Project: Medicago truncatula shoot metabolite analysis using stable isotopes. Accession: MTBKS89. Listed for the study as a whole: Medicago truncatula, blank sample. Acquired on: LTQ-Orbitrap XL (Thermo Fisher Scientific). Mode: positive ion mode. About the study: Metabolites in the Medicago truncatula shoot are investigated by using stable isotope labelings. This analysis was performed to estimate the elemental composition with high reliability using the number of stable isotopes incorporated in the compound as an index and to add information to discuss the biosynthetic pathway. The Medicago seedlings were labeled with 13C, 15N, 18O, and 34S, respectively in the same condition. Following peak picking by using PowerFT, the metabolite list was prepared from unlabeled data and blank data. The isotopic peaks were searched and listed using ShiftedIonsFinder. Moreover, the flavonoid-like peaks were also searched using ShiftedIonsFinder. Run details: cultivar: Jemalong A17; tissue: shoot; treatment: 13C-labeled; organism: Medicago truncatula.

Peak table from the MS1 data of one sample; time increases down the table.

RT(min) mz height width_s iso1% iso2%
18.12 376.179 1.5e5 7 - -
18.15 286.197 1.3e5 9 - -
18.18 300.202 3.9e5 9 14 -
18.18 283.176 1.8e5 9 - -
18.18 280.176 1.4e5 9 - -
18.18 281.180 1.4e5 9 - -
18.22 303.203 2.5e5 10 33 -
18.22 416.205 1.2e5 8 - -
18.25 426.234 1.9e5 8 - -
18.25 409.208 1.5e5 11 - -
18.25 369.166 1.5e5 10 - -
18.29 316.212 1.9e5 11 - -
18.33 195.088 5.8e5 37 - -
18.33 513.202 1.5e5 11 - -
18.33 512.199 1.2e5 11 - -
18.36 251.097 1.6e5 9 - -
18.36 247.083 1.4e5 9 23 -
18.36 246.080 1.3e5 9 - -
18.36 252.100 1.3e5 11 - -
18.40 333.169 3.6e5 11 - -
18.40 436.343 3.3e5 293 - -
18.40 332.165 2.7e5 11 - -
18.40 331.162 1.6e5 11 - -
18.44 334.172 3.2e5 11 - -
18.44 335.175 2.0e5 11 - -
18.44 342.213 1.6e5 9 15 -
18.44 338.124 1.2e5 9 - -
18.48 399.177 2.2e5 9 42 29
18.51 195.088 5.9e5 184 - -
18.51 448.185 4.8e5 9 - -
18.51 449.188 4.6e5 9 - -
18.51 447.182 3.6e5 9 - -
18.51 450.192 3.2e5 9 35 -
18.51 446.178 2.6e5 9 - -
18.51 214.108 1.8e5 11 - -
18.51 445.175 1.5e5 9 - -
18.51 493.243 1.2e5 9 - -
18.51 494.246 1.2e5 9 - -
18.55 342.176 2.4e5 9 12 -
18.55 353.213 1.4e5 9 - -
18.55 354.217 1.4e5 9 - -
18.55 352.210 1.2e5 9 - -
18.63 102.034 3.0e5 60 - -
18.63 184.003 1.3e5 65 - -
18.73 349.191 7.0e5 8 - -
18.73 345.178 4.0e5 8 - -
18.73 353.143 3.7e5 8 - -
18.73 352.140 3.6e5 8 - -
18.73 331.192 2.5e5 8 - -
18.73 256.084 2.4e5 8 - -
18.73 351.136 2.4e5 8 - -
18.73 257.088 2.1e5 8 - -
18.73 330.189 2.1e5 8 - -
18.73 354.146 2.1e5 8 - -
18.73 332.196 2.1e5 8 - -
18.73 255.081 1.6e5 11 - -
18.73 376.219 1.5e5 8 - -
18.73 344.174 1.4e5 8 - -
18.73 319.152 1.4e5 8 - -
18.73 329.185 1.4e5 8 - -
18.73 375.216 1.4e5 8 - -
18.73 258.091 1.3e5 8 - -
18.77 132.004 1.3e5 71 - -
18.84 305.077 2.3e5 9 - -
18.84 369.166 1.5e5 9 - -
18.88 323.203 4.0e5 9 - -
18.88 322.199 3.6e5 9 - -
18.88 321.196 2.6e5 9 - -
18.88 324.206 2.2e5 9 - -
18.88 328.158 1.9e5 9 - -
18.88 305.173 1.8e5 9 - -
18.88 320.193 1.8e5 9 - -
18.88 306.176 1.8e5 9 - -
18.88 327.155 1.8e5 9 - -
18.88 318.186 1.7e5 9 - -
18.88 304.170 1.4e5 9 - -
18.88 317.183 1.2e5 9 - -
18.99 331.129 1.2e5 11 - -
19.03 408.209 2.3e5 8 - -
19.03 407.206 2.2e5 8 - -
19.03 412.161 1.9e5 8 - -
19.03 439.296 1.9e5 10 - -
19.03 436.240 1.9e5 8 - -
19.03 413.164 1.9e5 8 - -
19.03 435.237 1.7e5 10 - -
19.03 406.202 1.5e5 8 - -
19.03 434.233 1.5e5 8 - -
19.03 451.260 1.4e5 11 - -
19.03 450.257 1.4e5 8 - -
19.03 416.223 1.4e5 8 - -
19.03 409.212 1.3e5 8 - -
19.03 415.219 1.2e5 8 - -
19.07 438.293 2.2e5 10 - -
19.07 437.290 2.1e5 10 - -
19.07 436.286 1.7e5 8 - -
19.10 344.229 3.7e5 8 17 -
19.10 372.260 3.6e5 8 20 -
19.12 243.570 2.3e5 11 - -
19.12 244.071 2.2e5 11 24 -
19.12 244.573 1.7e5 9 32 -
